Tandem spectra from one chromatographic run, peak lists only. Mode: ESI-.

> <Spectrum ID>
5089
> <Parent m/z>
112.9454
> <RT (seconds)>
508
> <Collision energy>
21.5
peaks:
68.9942(999)

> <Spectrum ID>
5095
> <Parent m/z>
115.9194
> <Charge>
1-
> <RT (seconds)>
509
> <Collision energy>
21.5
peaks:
115.9194(999)
99.9243(108)

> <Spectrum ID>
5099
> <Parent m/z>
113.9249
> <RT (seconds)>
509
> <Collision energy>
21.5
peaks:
113.9249(999)
68.9943(236)
69.9976(216)
97.9299(112)
70.9445(19)
70.9404(13)

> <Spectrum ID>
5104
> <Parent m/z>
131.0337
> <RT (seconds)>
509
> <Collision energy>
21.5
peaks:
113.9249(999)
99.9242(276)
87.0437(131)
98.9378(64)
131.0338(63)

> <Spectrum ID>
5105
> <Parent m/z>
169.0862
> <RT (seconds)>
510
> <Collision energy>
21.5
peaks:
125.0959(999)
169.0861(398)
97.0642(92)
125.0595(89)
134.8943(60)

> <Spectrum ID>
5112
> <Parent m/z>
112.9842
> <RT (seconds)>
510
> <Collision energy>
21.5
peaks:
68.9943(999)
112.9843(92)

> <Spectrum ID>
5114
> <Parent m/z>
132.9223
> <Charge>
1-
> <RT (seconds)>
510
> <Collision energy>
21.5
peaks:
115.9194(999)
132.9222(195)
100.9322(101)
116.9196(43)

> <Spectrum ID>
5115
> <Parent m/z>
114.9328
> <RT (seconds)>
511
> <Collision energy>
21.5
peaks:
114.9328(999)
99.9243(825)
97.9299(97)
68.9942(95)

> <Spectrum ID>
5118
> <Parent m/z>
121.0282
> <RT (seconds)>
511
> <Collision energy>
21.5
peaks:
121.0282(999)
100.9247(29)

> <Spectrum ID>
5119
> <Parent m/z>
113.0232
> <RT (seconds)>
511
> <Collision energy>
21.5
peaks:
68.9943(999)

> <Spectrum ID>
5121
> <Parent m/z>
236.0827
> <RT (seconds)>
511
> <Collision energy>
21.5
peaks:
178.0397(999)
176.0241(814)
103.9188(342)
91.9299(250)
174.0092(199)
236.0852(165)
146.9376(146)
145.9296(115)
190.9279(114)
107.9246(112)
117.0664(80)
98.8826(78)

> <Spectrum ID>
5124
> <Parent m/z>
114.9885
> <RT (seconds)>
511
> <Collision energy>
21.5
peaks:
99.9243(999)
68.9942(111)
97.9299(106)

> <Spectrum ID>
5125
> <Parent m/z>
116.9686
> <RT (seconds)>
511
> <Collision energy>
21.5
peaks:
99.9244(999)
100.9245(139)
116.9697(59)
71.0505(46)

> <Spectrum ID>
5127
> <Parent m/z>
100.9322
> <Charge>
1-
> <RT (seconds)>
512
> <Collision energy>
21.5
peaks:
100.9322(999)
99.9244(242)
100.9246(223)
100.9650(10)
100.8961(6)
100.9025(6)

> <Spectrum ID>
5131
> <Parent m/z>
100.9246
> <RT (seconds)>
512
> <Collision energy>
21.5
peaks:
100.9322(999)
99.9244(278)
100.9246(242)
100.9664(7)
100.9019(7)

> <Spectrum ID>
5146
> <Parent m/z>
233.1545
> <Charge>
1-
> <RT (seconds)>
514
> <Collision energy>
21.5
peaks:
233.1542(999)
83.0485(8)
109.9153(8)
197.9305(7)
209.2683(7)

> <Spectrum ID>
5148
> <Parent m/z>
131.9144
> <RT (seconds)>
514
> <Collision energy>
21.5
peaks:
115.9193(999)
99.9244(69)
100.9323(57)

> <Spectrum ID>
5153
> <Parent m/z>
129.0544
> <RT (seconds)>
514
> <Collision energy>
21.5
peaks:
70.0855(999)
99.9243(442)
85.0280(440)
129.0541(232)
84.9834(184)
97.9293(138)
81.9866(99)

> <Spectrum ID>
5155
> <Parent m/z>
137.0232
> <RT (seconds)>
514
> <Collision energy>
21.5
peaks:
69.0736(999)
137.0233(535)
93.0330(415)
69.0694(241)
102.9608(63)

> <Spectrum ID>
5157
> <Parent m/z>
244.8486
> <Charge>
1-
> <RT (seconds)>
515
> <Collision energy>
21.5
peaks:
200.8584(999)
99.9243(170)
71.0518(113)
180.9881(84)
71.0558(70)

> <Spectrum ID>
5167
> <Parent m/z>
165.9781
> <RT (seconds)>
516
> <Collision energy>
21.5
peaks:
165.9781(999)
59.0670(17)

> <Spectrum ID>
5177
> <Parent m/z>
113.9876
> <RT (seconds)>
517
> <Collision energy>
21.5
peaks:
68.9943(999)
69.9976(910)
97.9299(484)
113.9875(177)
69.8805(157)

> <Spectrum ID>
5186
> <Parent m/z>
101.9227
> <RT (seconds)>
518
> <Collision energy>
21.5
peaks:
99.9244(999)
101.9227(617)

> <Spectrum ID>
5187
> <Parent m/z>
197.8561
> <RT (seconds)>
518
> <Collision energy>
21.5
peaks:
197.8559(999)
70.5271(188)
97.9301(37)
77.8670(30)
52.6537(23)
69.7904(23)

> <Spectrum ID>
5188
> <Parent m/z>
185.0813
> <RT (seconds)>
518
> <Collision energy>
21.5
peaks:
156.8940(999)
141.0909(953)
185.0817(797)
140.8988(543)
125.0958(279)
99.9244(237)
123.0799(231)
99.9674(116)
123.9445(100)
69.0275(95)

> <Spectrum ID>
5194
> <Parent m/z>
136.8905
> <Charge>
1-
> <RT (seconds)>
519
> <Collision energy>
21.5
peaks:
136.8905(999)
93.0331(80)
93.9966(10)

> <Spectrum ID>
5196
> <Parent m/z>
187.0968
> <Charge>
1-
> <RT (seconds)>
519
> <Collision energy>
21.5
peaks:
187.0970(999)
125.0959(455)
159.8926(159)
158.8920(141)
143.8980(65)
142.8971(63)
99.9243(45)
113.9249(37)
115.9193(23)
142.9279(23)
70.0616(21)
52.0124(20)

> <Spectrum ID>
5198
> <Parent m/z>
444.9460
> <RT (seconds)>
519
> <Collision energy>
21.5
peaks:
70.1344(999)
70.1388(974)
200.8509(451)
199.8489(314)
199.0939(282)
174.3391(262)
273.3684(257)
95.1683(243)
97.2679(240)
93.6921(235)
56.6681(210)

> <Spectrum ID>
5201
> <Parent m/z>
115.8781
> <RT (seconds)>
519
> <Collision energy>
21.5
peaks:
99.9243(999)
70.6787(96)

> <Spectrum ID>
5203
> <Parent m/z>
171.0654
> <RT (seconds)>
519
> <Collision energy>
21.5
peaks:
127.0753(999)
171.0655(499)
127.1113(125)
153.9000(110)

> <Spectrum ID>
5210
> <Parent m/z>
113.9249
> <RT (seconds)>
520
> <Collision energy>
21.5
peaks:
113.9249(999)
68.9942(238)
69.9976(194)
97.9298(118)
70.9444(21)
70.9403(11)

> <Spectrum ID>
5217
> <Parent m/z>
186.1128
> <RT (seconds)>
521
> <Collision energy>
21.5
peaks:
186.1127(999)
125.0959(534)
158.8922(185)
142.8967(115)
99.9240(51)
139.8881(49)
137.9768(40)
60.9685(40)
115.9539(39)

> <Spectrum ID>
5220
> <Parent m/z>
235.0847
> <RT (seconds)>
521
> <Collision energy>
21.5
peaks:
145.0156(999)
90.9320(688)
146.9587(605)
199.8498(585)
128.9844(381)
176.0242(320)
103.9188(299)
86.1104(228)

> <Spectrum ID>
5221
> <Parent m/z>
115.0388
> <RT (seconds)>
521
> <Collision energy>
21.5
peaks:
99.9244(999)
97.9298(107)
68.9942(91)

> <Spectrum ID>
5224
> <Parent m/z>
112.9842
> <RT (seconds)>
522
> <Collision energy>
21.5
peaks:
68.9942(999)
112.9842(90)

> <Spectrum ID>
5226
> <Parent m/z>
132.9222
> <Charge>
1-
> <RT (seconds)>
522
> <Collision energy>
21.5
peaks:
115.9194(999)
132.9222(208)
100.9322(103)
116.9195(48)

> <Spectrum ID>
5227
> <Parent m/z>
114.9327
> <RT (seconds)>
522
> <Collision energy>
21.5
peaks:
114.9328(999)
99.9244(839)
97.9299(100)
68.9943(99)

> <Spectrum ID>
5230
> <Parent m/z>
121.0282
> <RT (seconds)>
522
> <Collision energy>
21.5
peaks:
121.0282(999)
94.0284(46)
100.9244(32)

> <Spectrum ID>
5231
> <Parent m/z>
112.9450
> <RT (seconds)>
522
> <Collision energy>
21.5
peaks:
68.9942(999)

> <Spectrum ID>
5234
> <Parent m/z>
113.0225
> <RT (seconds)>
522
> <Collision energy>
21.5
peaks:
68.9942(999)

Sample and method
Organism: Solanum lycopersicum
Mass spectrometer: Thermo Q Exactive Plus Orbitrap
Study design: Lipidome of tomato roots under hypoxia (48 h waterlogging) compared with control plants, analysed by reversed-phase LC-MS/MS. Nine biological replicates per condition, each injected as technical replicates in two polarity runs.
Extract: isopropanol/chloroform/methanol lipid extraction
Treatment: control (no waterlogging)
Strain: Moneymaker
Method: C30 reversed phase, negative mode
Material: roots
Project: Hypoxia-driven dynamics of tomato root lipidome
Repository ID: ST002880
